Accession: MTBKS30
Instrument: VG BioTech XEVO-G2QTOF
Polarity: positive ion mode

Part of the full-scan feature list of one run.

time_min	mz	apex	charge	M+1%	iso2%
4.84	837.289	6.5e2	-	-	-
4.84	467.243	6.3e2	-	-	-
4.84	1379.418	5.7e2	-	-	-
4.84	449.229	5.3e2	-	-	-
4.84	819.300	5.0e2	-	-	-
4.85	519.207	6.6e2	-	-	-
4.85	836.300	7.2e2	-	-	-
4.85	763.270	6.6e2	-	-	-
4.85	528.195	5.1e2	-	-	-
4.85	1339.470	5.0e2	-	-	-
4.85	818.279	1.3e3	-	-	-
4.85	707.285	7.7e2	1	45	-
4.85	664.218	6.2e2	-	-	-
4.85	673.230	5.0e2	-	-	-
4.85	733.305	4.3e2	-	-	-
4.85	787.314	4.6e2	-	-	-
4.85	563.408	7.0e2	-	-	-
4.86	1337.464	7.2e2	-	-	-
4.86	1230.412	4.5e2	-	-	-
4.86	1230.434	5.3e2	-	-	-
4.86	209.153	9.3e2	-	-	-
4.86	457.201	6.8e2	-	-	-
4.86	678.238	6.7e2	-	-	-
4.86	652.203	5.9e2	-	-	-
4.86	819.277	8.0e2	-	-	-
4.86	1048.558	4.3e2	-	-	-
4.86	848.887	5.5e2	-	-	-
4.87	1297.432	9.0e2	-	-	-
4.87	1231.432	5.2e2	1	53	-
4.87	787.301	5.0e2	1	50	-
4.87	662.255	7.7e2	1	27	-
4.87	1048.577	5.0e2	-	-	-
4.87	1340.428	6.6e2	-	-	-
4.87	1263.395	5.1e2	-	-	-
4.87	528.197	4.4e2	-	-	-
4.87	848.392	4.3e2	1	75	-
4.87	1298.424	1.0e3	-	-	-
4.87	819.267	9.0e2	1	38	-
4.87	1340.455	5.7e2	-	-	-
4.88	649.148	1.2e3	-	-	-
